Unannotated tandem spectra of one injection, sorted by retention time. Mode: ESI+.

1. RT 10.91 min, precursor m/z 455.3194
	184.886 | 901
	202.223 | 842
	226.247 | 783
	246.818 | 901
	254.284 | 901
	255.294 | 744
	315.188 | 920
	318.195 | 999
	320.896 | 764
	322.338 | 725
	348.787 | 803
	385.156 | 725
	386.184 | 881
	389.441 | 980
	399.394 | 764
	412.377 | 705
	413.271 | 764
	414.261 | 529
	433.039 | 803
	437.495 | 940
	452.211 | 744
	452.470 | 725
	453.131 | 959
	453.236 | 920
	453.351 | 725
	453.495 | 744

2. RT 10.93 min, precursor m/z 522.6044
	123.119 | 5
	142.941 | 5
	158.975 | 6
	165.088 | 6
	177.084 | 5
	179.105 | 6
	208.780 | 8
	210.041 | 6
	240.089 | 6
	243.127 | 6
	252.871 | 7
	270.313 | 29
	271.325 | 10
	317.911 | 6
	320.262 | 7
	320.861 | 16
	330.841 | 6
	339.249 | 6
	377.315 | 6
	388.853 | 8
	409.231 | 6
	429.185 | 6
	455.312 | 22
	456.311 | 14
	456.825 | 7
	469.016 | 6
	506.350 | 6
	517.302 | 6
	519.331 | 6
	520.331 | 6
	520.479 | 5
	520.577 | 11
	522.599 | 999

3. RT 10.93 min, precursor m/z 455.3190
	125.962 | 36
	181.079 | 27
	184.882 | 29
	228.231 | 31
	230.240 | 29
	254.288 | 51
	265.913 | 41
	315.168 | 37
	316.172 | 36
	320.860 | 65
	352.293 | 59
	368.124 | 30
	371.224 | 36
	386.177 | 28
	387.160 | 24
	387.292 | 30
	388.845 | 36
	391.192 | 29
	418.259 | 35
	450.458 | 28
	452.516 | 31
	453.228 | 28
	453.301 | 30
	453.791 | 34
	455.315 | 999

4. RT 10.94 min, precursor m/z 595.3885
	137.068 | 106
	142.940 | 95
	147.119 | 110
	153.046 | 106
	158.962 | 166
	165.121 | 112
	184.892 | 108
	199.089 | 126
	226.953 | 110
	230.105 | 110
	321.874 | 95
	327.220 | 89
	337.291 | 97
	340.236 | 114
	388.853 | 97
	388.880 | 85
	407.277 | 87
	430.923 | 93
	456.297 | 87
	457.349 | 108
	457.834 | 104
	493.551 | 85
	509.268 | 89
	515.384 | 85
	525.149 | 89
	525.290 | 229
	525.841 | 85
	526.293 | 128
	548.998 | 89
	559.433 | 93
	592.395 | 100
	592.472 | 93
	593.270 | 95
	593.370 | 93
	593.446 | 262
	595.383 | 999

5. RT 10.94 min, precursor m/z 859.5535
	226.953 | 797
	243.938 | 156
	244.947 | 128
	282.984 | 125
	311.307 | 116
	333.940 | 108
	368.097 | 120
	399.279 | 128
	401.932 | 106
	430.916 | 113
	438.441 | 106
	438.505 | 999
	439.284 | 106
	439.508 | 289
	441.297 | 734
	441.506 | 113
	442.301 | 118
	443.308 | 125
	447.338 | 118
	455.303 | 118
	468.305 | 111
	480.334 | 120
	560.888 | 116
	567.891 | 130
	584.179 | 118
	584.896 | 137
	591.408 | 130
	592.817 | 149
	646.304 | 142
	665.467 | 116
	697.412 | 111
	709.378 | 123
	722.361 | 108
	777.548 | 108
	842.079 | 125
	856.548 | 108

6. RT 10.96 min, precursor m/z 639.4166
	108.085 | 708
	134.095 | 805
	158.963 | 694
	185.975 | 666
	191.149 | 750
	197.972 | 583
	201.019 | 625
	214.148 | 597
	226.948 | 999
	266.286 | 555
	275.127 | 639
	277.221 | 569
	283.261 | 555
	302.171 | 597
	362.917 | 680
	364.919 | 639
	375.237 | 722
	385.222 | 625
	394.216 | 708
	401.919 | 680
	423.464 | 680
	438.507 | 597
	441.304 | 680
	448.301 | 625
	473.305 | 652
	476.232 | 694
	505.322 | 597
	553.296 | 874
	569.304 | 708
	570.322 | 722
	583.260 | 625
	629.427 | 763
	636.409 | 722
	636.474 | 694
	636.537 | 777
	637.426 | 694

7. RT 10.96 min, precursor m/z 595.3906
	111.037 | 60
	138.023 | 79
	140.079 | 61
	142.057 | 76
	173.076 | 70
	175.132 | 76
	184.890 | 68
	187.003 | 60
	226.950 | 125
	232.104 | 77
	315.100 | 77
	320.855 | 80
	346.790 | 65
	353.187 | 61
	362.925 | 135
	399.394 | 68
	407.199 | 62
	408.188 | 62
	456.339 | 64
	456.837 | 113
	460.880 | 61
	463.767 | 71
	464.526 | 61
	469.252 | 80
	492.200 | 67
	525.285 | 180
	543.193 | 65
	550.589 | 68
	555.320 | 71
	556.427 | 74
	558.368 | 61
	592.578 | 64
	593.274 | 87
	593.439 | 70
	593.476 | 70
	595.383 | 999

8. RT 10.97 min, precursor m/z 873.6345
	158.963 | 109
	191.096 | 88
	217.118 | 92
	226.951 | 759
	227.953 | 82
	242.144 | 95
	265.966 | 92
	275.183 | 90
	276.148 | 84
	304.969 | 94
	329.176 | 82
	352.099 | 90
	359.876 | 88
	362.921 | 159
	421.831 | 103
	430.910 | 208
	438.499 | 763
	439.506 | 359
	441.295 | 629
	442.302 | 166
	455.316 | 999
	455.488 | 94
	456.313 | 344
	456.365 | 107
	457.315 | 249
	469.278 | 97
	469.977 | 97
	481.528 | 88
	498.886 | 103
	504.256 | 90
	566.899 | 99
	585.376 | 99
	619.455 | 88
	647.364 | 84
	830.292 | 110
	832.289 | 103

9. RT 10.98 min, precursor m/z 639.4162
	153.168 | 569
	158.964 | 623
	166.127 | 473
	226.947 | 902
	244.126 | 559
	251.142 | 473
	283.267 | 945
	284.854 | 473
	295.964 | 505
	300.957 | 548
	347.171 | 602
	362.928 | 483
	364.926 | 483
	431.913 | 838
	436.932 | 473
	446.284 | 548
	480.510 | 473
	516.309 | 483
	569.310 | 999
	571.329 | 580
	572.354 | 559
	593.597 | 548
	603.254 | 537
	607.917 | 483
	621.576 | 602
	635.505 | 483
	636.396 | 741
	636.443 | 580
	636.903 | 505
	637.307 | 741
	637.395 | 645
	637.440 | 902
	637.483 | 494

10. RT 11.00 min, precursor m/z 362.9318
	105.067 | 55
	112.019 | 72
	158.961 | 648
	159.964 | 69
	178.078 | 66
	184.892 | 76
	213.185 | 58
	226.951 | 999
	227.011 | 61
	227.958 | 134
	250.885 | 79
	252.870 | 66
	261.996 | 72
	273.064 | 63
	289.102 | 79
	295.183 | 63
	297.106 | 161
	305.147 | 80
	320.218 | 57
	320.325 | 63
	360.138 | 61
	360.177 | 113
	361.081 | 57
	361.149 | 236
	361.195 | 76
	361.241 | 112
	361.306 | 71

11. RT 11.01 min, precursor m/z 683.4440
	107.961 | 310
	125.130 | 333
	134.085 | 372
	158.964 | 310
	217.097 | 364
	226.950 | 465
	239.959 | 310
	285.072 | 341
	287.139 | 379
	298.150 | 325
	299.085 | 317
	339.878 | 333
	384.312 | 325
	406.364 | 310
	419.227 | 302
	430.921 | 310
	442.286 | 356
	455.332 | 410
	519.298 | 333
	534.897 | 325
	544.115 | 302
	567.912 | 302
	611.446 | 317
	613.344 | 999
	613.445 | 325
	614.244 | 310
	615.355 | 387
	626.289 | 325
	635.282 | 302
	635.332 | 364
	669.156 | 317
	680.454 | 379
	681.211 | 364
	681.401 | 325
	681.435 | 604
	681.469 | 372

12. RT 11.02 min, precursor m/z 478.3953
	122.092 | 431
	127.144 | 659
	141.126 | 568
	141.164 | 443
	149.023 | 568
	222.152 | 500
	276.174 | 522
	293.165 | 568
	320.852 | 488
	362.917 | 409
	389.197 | 409
	407.247 | 431
	438.515 | 454
	439.482 | 465
	441.296 | 829
	447.340 | 806
	458.348 | 795
	459.288 | 545
	460.284 | 409
	475.280 | 465
	475.316 | 999
	475.394 | 636
	475.780 | 443
	476.249 | 863

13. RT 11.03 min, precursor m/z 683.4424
	133.085 | 426
	164.923 | 361
	165.922 | 444
	175.954 | 444
	186.124 | 379
	191.181 | 379
	197.975 | 407
	226.949 | 463
	258.292 | 601
	331.173 | 389
	345.016 | 389
	346.856 | 379
	352.207 | 453
	359.226 | 509
	407.203 | 444
	410.148 | 416
	410.785 | 370
	417.248 | 426
	426.261 | 463
	467.791 | 490
	487.240 | 444
	525.288 | 370
	533.237 | 407
	548.475 | 583
	551.358 | 361
	613.329 | 999
	614.397 | 370
	622.539 | 509
	632.626 | 444
	636.346 | 379
	651.319 | 361
	680.403 | 638
	681.359 | 675
	681.410 | 500
	681.658 | 370

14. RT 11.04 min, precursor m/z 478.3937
	122.101 | 793
	128.151 | 698
	149.021 | 571
	163.093 | 730
	167.088 | 619
	172.111 | 603
	184.899 | 904
	198.196 | 682
	199.074 | 713
	222.140 | 587
	238.247 | 809
	240.906 | 603
	243.946 | 698
	254.245 | 571
	293.182 | 809
	294.918 | 746
	343.838 | 746
	363.164 | 682
	395.137 | 713
	413.286 | 571
	433.333 | 508
	441.299 | 999
	475.322 | 952
	475.396 | 825
	476.371 | 619
	476.478 | 777

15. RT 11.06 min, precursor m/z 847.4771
	175.113 | 111
	210.049 | 107
	226.950 | 157
	279.175 | 111
	302.191 | 122
	320.860 | 109
	387.256 | 114
	404.917 | 125
	406.292 | 144
	455.316 | 151
	464.281 | 111
	485.246 | 125
	486.234 | 114
	498.897 | 203
	516.260 | 101
	520.242 | 101
	531.238 | 590
	532.244 | 297
	559.227 | 249
	560.225 | 179
	573.847 | 146
	585.910 | 101
	589.283 | 101
	591.259 | 999
	591.338 | 144
	592.258 | 544
	593.280 | 160
	620.456 | 103
	649.406 | 127
	707.458 | 103
	757.284 | 107
	779.561 | 101
	828.295 | 105
	844.527 | 146
	845.493 | 138
	847.465 | 601

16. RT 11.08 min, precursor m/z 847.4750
	158.961 | 112
	217.104 | 82
	226.951 | 212
	237.159 | 52
	257.826 | 57
	294.205 | 67
	335.254 | 60
	339.209 | 52
	388.857 | 67
	430.922 | 91
	455.321 | 67
	459.214 | 93
	486.259 | 50
	487.217 | 65
	515.241 | 94
	516.248 | 64
	531.237 | 287
	532.249 | 116
	533.252 | 60
	541.218 | 112
	555.852 | 49
	559.237 | 225
	560.241 | 105
	563.262 | 52
	591.261 | 999
	592.265 | 559
	593.270 | 131
	594.264 | 51
	597.897 | 49
	609.253 | 77
	744.514 | 50
	813.538 | 55
	843.517 | 55
	845.467 | 75
	845.524 | 66
	847.466 | 916

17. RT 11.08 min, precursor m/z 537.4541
	129.988 | 175
	142.937 | 81
	178.122 | 95
	181.007 | 100
	189.168 | 81
	200.951 | 87
	226.967 | 108
	235.203 | 108
	256.263 | 154
	261.260 | 110
	265.964 | 294
	266.966 | 100
	268.291 | 93
	270.316 | 108
	281.242 | 89
	282.315 | 87
	285.295 | 93
	325.154 | 81
	401.945 | 95
	405.837 | 91
	431.130 | 91
	465.249 | 83
	471.797 | 140
	492.541 | 195
	494.538 | 91
	507.259 | 87
	520.591 | 118
	533.410 | 102
	534.387 | 122
	534.418 | 114
	534.567 | 128
	535.269 | 256
	535.331 | 258
	537.450 | 999

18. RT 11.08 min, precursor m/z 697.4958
	63.008 | 38
	122.095 | 52
	129.988 | 50
	225.213 | 56
	226.951 | 65
	255.152 | 48
	257.986 | 42
	270.866 | 41
	307.181 | 43
	312.302 | 54
	316.204 | 64
	357.141 | 40
	357.243 | 42
	361.230 | 38
	372.299 | 38
	391.818 | 39
	395.244 | 59
	398.282 | 42
	420.305 | 66
	421.269 | 41
	430.913 | 107
	431.105 | 54
	490.873 | 41
	495.957 | 43
	529.281 | 47
	563.045 | 40
	610.814 | 38
	611.424 | 43
	615.397 | 44
	684.527 | 39
	693.477 | 44
	695.479 | 47
	695.530 | 40
	695.953 | 39
	695.991 | 46
	697.491 | 999

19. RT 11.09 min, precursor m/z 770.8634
	90.978 | 128
	129.025 | 137
	153.100 | 128
	158.962 | 122
	171.082 | 168
	174.940 | 157
	186.120 | 148
	209.114 | 148
	226.951 | 999
	227.951 | 157
	230.035 | 131
	242.926 | 137
	265.959 | 211
	295.145 | 148
	333.235 | 128
	362.926 | 239
	364.931 | 137
	401.933 | 142
	418.964 | 140
	430.916 | 367
	498.906 | 490
	557.735 | 142
	566.889 | 245
	567.873 | 125
	577.307 | 131
	634.874 | 401
	666.958 | 159
	698.470 | 188
	701.395 | 176
	702.433 | 128
	702.865 | 228
	703.869 | 142
	705.261 | 131
	767.486 | 148
	768.159 | 142
	770.857 | 168

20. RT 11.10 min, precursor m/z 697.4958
	132.086 | 269
	158.965 | 283
	184.886 | 269
	200.955 | 289
	211.223 | 276
	217.047 | 283
	226.953 | 999
	243.158 | 329
	271.082 | 263
	299.151 | 322
	311.288 | 526
	325.234 | 289
	353.981 | 256
	355.214 | 329
	362.925 | 316
	395.249 | 388
	430.909 | 349
	453.280 | 289
	473.089 | 276
	489.907 | 250
	492.245 | 263
	498.902 | 296
	511.339 | 289
	535.263 | 316
	554.163 | 289
	583.683 | 243
	593.374 | 296
	629.483 | 269
	634.451 | 283
	644.340 | 309
	646.428 | 283
	676.458 | 355
	679.456 | 283
	694.062 | 368
	694.398 | 243
	694.482 | 329

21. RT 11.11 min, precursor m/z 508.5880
	114.029 | 75
	126.067 | 73
	142.953 | 71
	155.138 | 73
	200.104 | 97
	226.945 | 73
	230.076 | 109
	231.082 | 83
	237.168 | 93
	243.055 | 83
	254.284 | 83
	256.268 | 174
	257.302 | 79
	258.289 | 71
	284.301 | 79
	288.163 | 75
	318.015 | 146
	371.158 | 75
	389.120 | 93
	395.142 | 93
	421.207 | 91
	439.116 | 75
	441.293 | 87
	442.296 | 81
	459.231 | 81
	469.329 | 81
	470.332 | 73
	471.372 | 75
	477.280 | 95
	485.349 | 117
	490.436 | 87
	505.818 | 99
	506.414 | 75
	506.553 | 150
	506.777 | 89
	508.581 | 999

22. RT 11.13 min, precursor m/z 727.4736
	184.893 | 355
	221.141 | 329
	225.184 | 288
	226.956 | 503
	234.221 | 335
	250.246 | 556
	259.130 | 362
	262.245 | 597
	269.291 | 335
	279.195 | 382
	294.948 | 355
	313.166 | 308
	320.856 | 530
	332.198 | 282
	357.146 | 295
	385.229 | 288
	420.887 | 322
	486.150 | 288
	518.830 | 362
	554.361 | 349
	559.297 | 395
	562.371 | 389
	598.453 | 308
	628.411 | 315
	641.342 | 436
	656.488 | 315
	658.402 | 402
	685.440 | 999
	687.442 | 288
	707.938 | 389
	708.525 | 335
	723.484 | 342
	723.584 | 288
	725.426 | 483
	725.463 | 744
	725.532 | 302

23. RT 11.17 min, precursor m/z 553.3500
	441.220 | 60
	497.279 | 999
	498.284 | 364
	499.286 | 89
	550.582 | 41
	550.627 | 61
	551.354 | 333
	551.654 | 40

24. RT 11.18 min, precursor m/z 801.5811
	95.080 | 230
	158.963 | 404
	208.944 | 222
	226.951 | 999
	227.194 | 195
	265.953 | 261
	267.180 | 191
	267.206 | 204
	272.167 | 187
	311.212 | 217
	362.929 | 339
	404.942 | 213
	430.920 | 521
	496.879 | 209
	498.898 | 252
	504.829 | 235
	507.256 | 200
	525.847 | 191
	533.652 | 209
	576.359 | 213
	591.494 | 191
	612.890 | 226
	620.403 | 213
	624.753 | 191
	639.424 | 200
	655.436 | 204
	663.850 | 195
	665.456 | 352
	678.043 | 230
	731.456 | 200
	785.526 | 195
	797.987 | 248
	798.472 | 434
	799.479 | 321
	799.730 | 230
	799.871 | 252

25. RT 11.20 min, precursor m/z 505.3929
	112.052 | 274
	133.094 | 274
	142.066 | 382
	144.076 | 331
	151.097 | 420
	166.091 | 318
	228.160 | 254
	245.063 | 267
	249.145 | 261
	252.876 | 267
	287.146 | 375
	300.005 | 280
	304.975 | 369
	320.881 | 299
	342.190 | 293
	356.196 | 261
	377.101 | 267
	390.207 | 318
	399.226 | 286
	410.152 | 280
	421.238 | 299
	433.254 | 375
	437.233 | 935
	437.303 | 261
	441.293 | 325
	448.460 | 293
	478.514 | 286
	490.456 | 286
	498.289 | 445
	502.483 | 254
	503.281 | 999
	503.372 | 337
	503.521 | 401

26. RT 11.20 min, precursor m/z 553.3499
	90.979 | 87
	108.087 | 70
	127.038 | 75
	146.109 | 84
	173.075 | 89
	255.287 | 80
	268.296 | 91
	287.142 | 75
	305.107 | 77
	331.180 | 72
	343.233 | 80
	349.050 | 80
	366.079 | 72
	375.236 | 82
	389.169 | 80
	397.172 | 73
	402.158 | 73
	418.790 | 72
	420.797 | 73
	420.882 | 73
	425.205 | 84
	438.531 | 73
	441.211 | 94
	442.214 | 80
	468.153 | 79
	482.268 | 100
	492.543 | 117
	497.279 | 444
	498.285 | 115
	499.283 | 87
	517.820 | 73
	550.629 | 324
	551.355 | 999
	551.630 | 184
	551.671 | 75
	551.827 | 79

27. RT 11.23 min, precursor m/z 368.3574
	116.065 | 99
	121.097 | 108
	130.990 | 81
	131.104 | 108
	157.964 | 81
	184.887 | 255
	186.885 | 95
	197.110 | 90
	200.117 | 101
	201.044 | 117
	223.236 | 108
	245.060 | 88
	252.877 | 104
	282.315 | 801
	283.176 | 97
	283.322 | 268
	284.324 | 284
	298.307 | 81
	301.176 | 171
	302.184 | 115
	308.326 | 185
	309.336 | 210
	313.022 | 117
	320.876 | 126
	326.208 | 115
	326.342 | 999
	327.342 | 363
	350.267 | 101
	355.081 | 95
	366.094 | 135
	366.135 | 158
	366.223 | 83
	366.372 | 90

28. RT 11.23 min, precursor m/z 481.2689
	107.004 | 213
	144.150 | 225
	156.074 | 241
	160.082 | 303
	184.066 | 325
	187.054 | 298
	188.106 | 253
	207.177 | 213
	207.212 | 247
	225.224 | 230
	239.241 | 219
	275.162 | 269
	283.076 | 196
	284.292 | 202
	307.190 | 230
	315.155 | 253
	317.900 | 219
	362.928 | 196
	366.875 | 253
	382.402 | 241
	385.655 | 219
	395.279 | 219
	411.733 | 219
	436.495 | 241
	440.029 | 202
	441.293 | 999
	442.293 | 578
	446.292 | 213
	465.390 | 168
	478.294 | 180
	479.232 | 191
	479.416 | 365

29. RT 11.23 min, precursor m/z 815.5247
	150.127 | 71
	158.961 | 120
	180.966 | 107
	199.849 | 83
	226.948 | 143
	227.950 | 85
	243.941 | 105
	286.317 | 94
	291.190 | 90
	303.219 | 77
	307.895 | 83
	345.915 | 73
	359.837 | 90
	363.941 | 85
	392.876 | 86
	431.098 | 83
	463.856 | 88
	472.910 | 85
	474.244 | 73
	506.855 | 83
	510.320 | 81
	514.289 | 83
	524.818 | 75
	531.228 | 83
	561.244 | 75
	602.462 | 86
	625.260 | 154
	637.430 | 81
	683.415 | 73
	698.439 | 85
	772.447 | 101
	812.601 | 85
	812.895 | 116
	813.654 | 115
	813.934 | 75
	815.514 | 999

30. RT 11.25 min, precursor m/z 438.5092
	153.057 | 588
	167.000 | 402
	214.251 | 960
	229.222 | 353
	242.276 | 999
	265.269 | 470
	265.973 | 372
	287.139 | 353
	293.838 | 480
	338.375 | 353
	395.975 | 353
	406.708 | 490
	419.173 | 353
	422.390 | 343
	436.262 | 382

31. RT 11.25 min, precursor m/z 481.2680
	113.138 | 250
	141.166 | 217
	175.952 | 166
	185.037 | 190
	186.083 | 176
	205.165 | 259
	226.947 | 213
	253.265 | 166
	256.266 | 217
	257.269 | 236
	267.283 | 199
	268.958 | 208
	276.157 | 245
	297.167 | 171
	359.705 | 194
	371.183 | 180
	395.128 | 180
	395.781 | 180
	410.333 | 208
	415.181 | 180
	438.276 | 176
	440.466 | 176
	441.295 | 999
	442.294 | 573
	442.327 | 227
	462.712 | 278
	464.503 | 190
	465.335 | 171
	478.239 | 222
	478.318 | 176
	478.495 | 342
	478.753 | 240
	479.205 | 227
	479.295 | 166
	479.398 | 217
	479.441 | 190

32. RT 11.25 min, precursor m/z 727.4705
	157.117 | 316
	158.961 | 372
	184.885 | 254
	226.917 | 254
	226.949 | 485
	235.090 | 288
	252.098 | 288
	252.872 | 389
	317.002 | 316
	320.870 | 260
	321.854 | 293
	329.140 | 271
	336.098 | 276
	411.272 | 310
	435.215 | 271
	460.300 | 265
	481.252 | 282
	508.274 | 395
	508.931 | 260
	524.825 | 276
	535.264 | 999
	536.268 | 666
	537.289 | 265
	589.397 | 333
	592.823 | 434
	620.299 | 305
	657.338 | 406
	662.274 | 293
	685.432 | 322
	686.449 | 265
	710.387 | 316
	723.502 | 344
	724.507 | 338
	725.291 | 254
	725.402 | 570
	725.736 | 271

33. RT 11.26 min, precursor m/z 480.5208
	144.073 | 463
	173.075 | 427
	188.103 | 463
	189.084 | 490
	229.225 | 463
	240.265 | 336
	256.266 | 999
	264.152 | 372
	319.182 | 409
	324.362 | 336
	351.896 | 318
	395.175 | 372
	411.241 | 463
	411.660 | 381
	434.285 | 327
	437.185 | 381
	441.293 | 527
	442.299 | 927
	460.492 | 363
	461.762 | 409
	463.508 | 454
	477.226 | 636
	477.260 | 418
	477.308 | 363
	477.391 | 354
	478.320 | 445
	478.496 | 354
	478.777 | 372

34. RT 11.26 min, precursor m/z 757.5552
	133.082 | 298
	158.961 | 602
	193.021 | 417
	197.967 | 324
	206.110 | 331
	226.949 | 324
	227.202 | 324
	228.202 | 278
	230.148 | 278
	246.845 | 291
	265.962 | 423
	292.175 | 576
	336.934 | 291
	336.963 | 318
	343.225 | 351
	352.802 | 311
	362.920 | 291
	375.228 | 364
	436.320 | 298
	461.201 | 324
	475.289 | 291
	487.230 | 450
	554.933 | 284
	556.744 | 318
	556.858 | 390
	620.399 | 291
	635.456 | 357
	649.414 | 304
	701.514 | 304
	709.475 | 344
	717.406 | 311
	727.501 | 318
	737.504 | 298
	755.460 | 999
	755.517 | 827
	755.571 | 370

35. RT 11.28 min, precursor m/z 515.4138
	122.095 | 82
	129.856 | 72
	173.078 | 82
	173.115 | 88
	173.862 | 72
	175.113 | 67
	193.119 | 575
	194.126 | 93
	195.130 | 92
	226.951 | 183
	237.110 | 496
	238.115 | 148
	243.938 | 138
	246.977 | 75
	293.290 | 70
	308.332 | 77
	313.166 | 67
	315.174 | 70
	330.843 | 70
	347.079 | 85
	362.930 | 87
	378.951 | 67
	382.344 | 68
	443.891 | 85
	449.241 | 75
	460.916 | 73
	471.415 | 72
	485.288 | 80
	496.500 | 67
	506.354 | 73
	512.456 | 138
	512.675 | 95
	512.797 | 68
	513.300 | 95
	513.391 | 67
	515.406 | 999

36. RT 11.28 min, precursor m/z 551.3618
	135.000 | 234
	142.946 | 368
	171.068 | 245
	186.081 | 292
	210.009 | 263
	223.144 | 292
	226.951 | 240
	256.261 | 497
	257.266 | 234
	265.104 | 257
	281.258 | 257
	282.290 | 275
	282.320 | 275
	287.141 | 310
	311.187 | 210
	331.985 | 321
	353.324 | 210
	412.097 | 210
	435.864 | 228
	454.326 | 210
	473.369 | 222
	481.257 | 999
	482.261 | 543
	488.286 | 210
	489.038 | 339
	503.237 | 240
	508.560 | 234
	509.260 | 315
	520.582 | 263
	548.302 | 251
	548.475 | 275
	548.524 | 245
	549.237 | 234
	549.333 | 397
	549.369 | 216
	549.449 | 409

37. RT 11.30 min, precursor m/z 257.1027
	123.915 | 631
	143.110 | 771
	186.083 | 964
	187.097 | 876
	211.178 | 736
	255.240 | 999

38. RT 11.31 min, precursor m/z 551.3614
	156.984 | 325
	168.196 | 317
	185.117 | 428
	204.125 | 388
	267.318 | 325
	271.208 | 325
	288.241 | 373
	293.240 | 373
	321.289 | 333
	337.329 | 507
	340.296 | 365
	345.977 | 420
	362.267 | 341
	408.323 | 380
	414.359 | 357
	415.125 | 452
	465.352 | 373
	471.412 | 365
	479.358 | 373
	481.360 | 999
	482.361 | 357
	484.396 | 500
	484.576 | 420
	485.395 | 365
	492.653 | 325
	506.718 | 325
	508.662 | 341
	533.457 | 349
	533.600 | 333
	544.014 | 341
	547.944 | 388
	548.463 | 333
	548.527 | 357
	549.309 | 341
	549.440 | 602
	549.531 | 602

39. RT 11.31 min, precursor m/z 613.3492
	123.123 | 338
	129.161 | 331
	147.100 | 309
	151.080 | 345
	176.185 | 309
	193.154 | 331
	197.166 | 395
	209.083 | 316
	221.134 | 359
	226.990 | 338
	268.050 | 309
	271.040 | 352
	281.108 | 618
	283.325 | 338
	291.216 | 316
	334.263 | 302
	338.932 | 295
	355.143 | 999
	356.145 | 913
	357.142 | 510
	357.269 | 316
	358.152 | 410
	363.010 | 309
	373.149 | 323
	373.314 | 302
	384.297 | 295
	431.303 | 302
	441.385 | 316
	448.367 | 302
	463.283 | 309
	546.463 | 295
	594.290 | 331
	610.315 | 711
	611.309 | 338
	611.453 | 367
	611.550 | 316

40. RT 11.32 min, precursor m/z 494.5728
	119.018 | 89
	151.100 | 89
	159.028 | 154
	171.131 | 110
	184.910 | 106
	192.993 | 91
	227.048 | 999
	228.821 | 97
	232.224 | 110
	252.994 | 97
	297.055 | 97
	312.888 | 91
	313.223 | 95
	324.261 | 108
	337.053 | 95
	348.367 | 99
	363.081 | 309
	371.876 | 104
	408.958 | 91
	427.316 | 89
	431.107 | 91
	455.501 | 257
	456.516 | 175
	461.002 | 104
	463.992 | 110
	466.682 | 95
	491.509 | 264
	492.506 | 147
	492.710 | 169

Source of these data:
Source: Cyanobacteria
Mass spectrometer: maXis
Preparation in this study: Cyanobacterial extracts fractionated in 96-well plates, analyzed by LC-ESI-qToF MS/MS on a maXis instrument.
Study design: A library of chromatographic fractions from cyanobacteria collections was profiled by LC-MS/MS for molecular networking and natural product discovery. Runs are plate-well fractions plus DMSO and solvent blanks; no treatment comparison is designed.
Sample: method: LC-ESI-qToF MS/MS, maXis
Title: Cyanobacteria
